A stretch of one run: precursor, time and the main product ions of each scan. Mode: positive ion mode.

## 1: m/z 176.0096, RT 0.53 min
x = [74.9707,76.9987,77.9884,78.9883,79.0213,86.0019,87.0487,95.0093,95.9976,97.9934,100.0841,104.0145,106.9989,107.0528,107.9884,109.9921,116.0068,118.0022,119.9527,125.0094,134.9774,146.0139]
i = [4,5,4,4,4,28,3,100,8,4,4,10,7,5,6,5,30,4,2,15,3,14]

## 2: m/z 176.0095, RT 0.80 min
x = [76.9346,76.9983,77.9907,86.0033,86.9947,95.0089,99.0102,102.9508,104.0146,104.0803,109.9890,116.0056,117.0055,117.8656,125.0104,137.0023,146.0057,172.0106]
i = [7,16,10,68,30,100,15,6,50,3,10,52,6,6,25,9,15,12]

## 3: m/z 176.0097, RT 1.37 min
x = [74.9755,76.9973,77.9894,86.0037,92.9668,95.0092,96.0015,104.0144,107.0007,116.0067,125.0133,146.0095,158.0140]
i = [5,10,16,97,3,100,16,39,15,45,11,24,4]

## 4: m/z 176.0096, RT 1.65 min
x = [69.9868,70.9899,76.9991,77.9894,82.0524,86.0014,86.9919,95.0098,96.0000,98.9862,104.0146,107.0004,107.0191,110.9841,116.0053,118.9503,119.9192,125.0090,127.0043,145.9709,146.0063]
i = [6,5,22,18,6,44,11,100,6,7,35,19,8,5,54,5,4,14,7,3,23]

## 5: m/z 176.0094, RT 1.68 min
x = [76.9979,77.9884,80.0128,86.0028,86.9948,94.1010,95.0098,95.1057,96.0053,97.9983,100.9835,102.9512,104.0145,106.9978,107.9906,116.0055,116.9964,118.9474,125.0090,136.8724,136.9991]
i = [19,5,7,38,35,6,100,6,17,7,8,10,15,16,5,42,6,5,16,5,6]

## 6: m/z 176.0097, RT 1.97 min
x = [77.0023,77.9788,78.9793,79.9175,82.0354,86.0048,86.1113,86.9942,95.0088,98.9248,104.0128,106.9969,107.9931,116.0053,116.9927,118.9459,120.1196,125.0131,137.1562,146.0068]
i = [11,8,5,5,5,45,5,11,100,5,18,3,8,22,6,3,6,4,6,12]

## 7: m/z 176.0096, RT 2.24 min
x = [76.9862,77.9888,86.0043,86.9942,95.0088,96.0002,97.0008,98.9840,102.9512,104.0134,105.0191,106.9956,108.9867,109.9748,116.0054,116.1193,118.0262,118.9933,125.0090,136.9964,146.0068,173.9479]
i = [9,6,47,14,100,15,6,4,5,27,6,11,5,6,22,5,6,6,11,6,25,4]

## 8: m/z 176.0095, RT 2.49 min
x = [76.9993,77.9886,86.0036,86.9931,93.0591,95.0083,95.9816,95.9975,96.8893,96.9958,102.9512,104.0133,107.0042,107.9926,109.9863,110.0163,116.0059,124.0008,125.0112,129.0024,137.0030,146.0035]
i = [7,11,39,26,4,100,5,10,7,3,3,22,11,9,7,4,58,4,17,3,6,14]

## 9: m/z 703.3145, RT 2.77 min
x = [95.0695,119.0887,121.1016,170.9954,176.0240,179.1882,189.0053,217.1984,243.0183,249.0304,295.0164,321.0525,327.0294,363.0573,364.0625,381.0710,423.0840,493.0167,557.2838,625.2950,625.7983,626.2958]
i = [12,15,14,10,11,12,12,12,12,26,14,20,9,52,16,48,9,9,10,100,67,19]

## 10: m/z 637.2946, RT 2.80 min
x = [85.0284,109.1010,127.0387,137.1320,145.0486,163.0610,219.0177,237.0339,261.0321,279.0369,295.1042,325.1144,347.0937,361.0432,393.0712,453.0916,454.0937,490.2535,490.7592,559.2794,559.7786,560.2780]
i = [22,28,20,30,45,17,20,22,24,55,18,17,30,16,20,88,20,43,27,100,51,24]

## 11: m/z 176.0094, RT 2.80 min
x = [76.9944,77.9879,86.0044,86.0578,86.9915,92.0965,95.0088,96.0042,96.9296,102.9517,104.0149,107.0027,107.0959,107.9886,116.0065,116.9936,117.0105,118.9513,125.0140,137.0023,146.0069]
i = [10,5,49,5,11,2,100,9,2,2,16,4,3,6,40,2,4,3,8,7,9]

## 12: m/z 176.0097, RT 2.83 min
x = [76.9988,77.9894,86.0037,86.9943,87.9944,95.0095,95.9968,97.9963,98.0699,98.9843,104.0136,107.0011,116.0043,117.9963,125.0120,129.0042,138.9740,146.0027,154.9913,155.0154]
i = [8,11,30,13,5,100,3,4,2,3,45,3,16,2,17,5,3,16,3,3]

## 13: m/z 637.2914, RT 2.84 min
x = [85.0290,95.0863,159.1163,249.0286,259.0818,266.0607,279.0406,286.1756,291.0394,347.0949,361.0453,393.0668,403.7320,425.3764,453.0849,454.1016,490.2590,519.4822,528.4976,559.2807,559.7759,560.2733]
i = [32,20,21,19,31,17,56,22,24,62,18,28,20,18,28,19,65,18,35,100,38,51]

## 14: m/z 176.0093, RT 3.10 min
x = [72.9189,74.9631,76.9992,77.9876,86.0043,86.9930,95.0092,95.9986,96.9937,97.9970,98.9846,104.0145,107.9914,108.9939,116.0053,118.9930]
i = [5,4,7,5,21,9,100,4,9,8,3,24,6,3,30,3]

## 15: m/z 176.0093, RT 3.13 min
x = [76.9853,76.9968,77.9888,85.9919,86.0100,86.9958,87.9284,95.0095,95.9973,96.9864,97.9987,102.9490,105.0116,107.0004,109.0229,109.9869,116.0015,125.0119,137.0008,138.0022,146.0134]
i = [13,14,20,17,25,9,4,100,8,7,9,4,7,15,5,6,23,17,4,5,5]

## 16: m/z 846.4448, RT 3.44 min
x = [107.0864,111.0440,119.0857,120.0879,129.0548,133.0637,135.0803,136.0835,147.0644,281.1381,415.2127,416.2171,432.2478,472.9173]
i = [13,3,100,7,5,3,55,4,6,15,74,11,2,3]

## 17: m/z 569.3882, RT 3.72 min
x = [79.0221,79.0573,107.0872,119.0887,121.1043,133.0976,147.1165,157.0988,159.1173,173.1298,175.1476,177.1277,191.1897,201.1604,219.1761,287.1988,321.2696,329.1502,365.2853,383.2971,384.2910,455.3511]
i = [100,13,26,15,15,21,13,10,12,20,11,10,11,10,29,13,9,10,22,28,9,16]

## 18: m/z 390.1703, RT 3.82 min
x = [248.0705,262.0866,263.0942,264.0662,264.0988,276.1005,278.1197,289.0741,290.0792,291.0894,292.0948,304.0958,305.1028,306.1123,318.0719,319.0839,320.0872,321.0962,332.0925,334.1078,335.1111,390.1703]
i = [3,5,5,3,3,7,3,3,5,15,8,31,7,11,4,62,18,3,5,100,17,81]

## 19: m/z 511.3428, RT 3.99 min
x = [81.0701,93.0722,119.0792,133.1021,135.0797,145.1008,147.0843,161.1339,175.1111,175.1467,189.1355,195.0366,199.1492,201.1221,353.2528,397.2731,423.3275,433.3115,434.3221,451.3225,452.3052,511.3439]
i = [11,14,10,16,15,14,9,8,20,10,13,9,28,17,22,26,10,31,17,95,12,100]

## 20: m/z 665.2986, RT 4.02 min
x = [79.0212,95.0140,95.0494,121.0642,145.0638,161.0607,175.0762,185.1000,199.0765,225.0948,253.1288,275.1061,281.1189,389.1796,409.1643,417.1716,426.1559,439.2093,467.2054,485.2200,555.2651,587.2946]
i = [100,19,61,25,19,34,17,32,20,25,20,20,18,23,46,20,21,25,20,24,16,28]

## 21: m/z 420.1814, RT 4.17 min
x = [266.0537,316.0596,321.1038,322.1096,330.0849,332.0857,336.0899,338.9604,347.0915,348.0836,349.0934,350.1069,360.1312,362.1064,372.1207,374.1001,374.1376,375.1268,390.0935,390.1355,391.1391,420.1801]
i = [6,6,8,8,8,8,37,7,6,7,7,18,11,22,17,6,16,12,6,70,13,100]

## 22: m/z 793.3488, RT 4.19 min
x = [306.1106,319.0870,320.0899,321.0939,332.0916,333.0973,334.1080,335.1059,346.1075,374.1413,390.1042,390.1707,391.1738,404.1865,405.1888,444.2227,793.3543]
i = [3,4,8,3,6,2,7,4,3,12,3,100,14,57,10,4,18]

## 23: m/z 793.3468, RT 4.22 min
x = [306.1206,320.0922,321.0986,322.1124,329.1374,334.1099,336.1227,346.1096,347.1112,347.1387,374.1414,375.1469,389.1825,390.1717,391.1767,404.1859,405.1920,793.3414]
i = [3,5,3,2,3,2,3,8,3,3,9,2,2,44,4,100,14,6]

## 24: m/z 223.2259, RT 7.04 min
x = [79.0326,79.0518,80.0546,81.0686,93.0727,94.0725,105.0430,105.0705,108.0881,109.0929,122.1039,123.1131,136.1195,149.1302,150.1366]
i = [10,17,10,12,15,10,13,11,19,9,10,11,9,18,100]

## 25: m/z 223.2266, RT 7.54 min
x = [82.0726,93.0683,95.0489,105.0472,105.0684,109.0647,119.0558,121.0984,149.1333,150.1408,163.1375,223.2266]
i = [12,5,11,13,10,10,6,29,20,100,9,30]

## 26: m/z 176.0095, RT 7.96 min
x = [76.9981,77.9891,86.0042,86.9941,87.9986,95.0087,95.0883,96.0038,97.0022,97.9931,104.0138,104.9741,107.0019,107.9907,116.0061,118.0000,124.9744,125.0089,146.0057]
i = [15,6,42,19,5,100,4,13,4,5,34,2,7,3,57,3,2,14,8]

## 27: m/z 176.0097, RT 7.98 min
x = [76.9973,77.9912,78.9886,86.0045,86.9923,88.0011,95.0086,96.0001,96.9866,97.0028,97.9946,104.0144,105.0119,106.9978,108.0100,108.9923,115.8928,116.0045,117.9967,125.0097,137.0023,146.0069]
i = [9,3,3,52,9,5,100,5,3,2,4,45,2,6,3,5,4,32,2,7,5,14]

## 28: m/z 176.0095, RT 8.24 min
x = [76.9983,77.9856,86.0053,86.9961,88.9950,95.0081,95.0399,95.1002,95.9987,104.0124,107.0006,109.0279,112.9878,116.0053,116.9997,119.9178,125.0134,126.0109,146.0087,147.0072]
i = [14,11,71,17,5,100,6,5,25,26,16,5,3,21,7,3,4,2,23,4]

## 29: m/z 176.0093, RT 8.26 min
x = [76.9959,86.0017,86.0626,86.9931,87.9976,94.9474,95.0097,95.9982,100.9969,104.0122,106.9995,107.0177,108.9999,116.0048,117.0015,119.9568,125.0107,129.0103,140.8568,145.8265,146.0083,147.0096]
i = [9,17,4,4,4,4,100,4,3,24,4,4,3,25,2,4,4,5,4,3,10,5]

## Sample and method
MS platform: Maxis II HD Bruker q-TOF
Sample: run type: standard; material: 8-[(2E)-3,7-dimethylocta-2,6-dienyl]-7-hydroxychromen-2-one
Study: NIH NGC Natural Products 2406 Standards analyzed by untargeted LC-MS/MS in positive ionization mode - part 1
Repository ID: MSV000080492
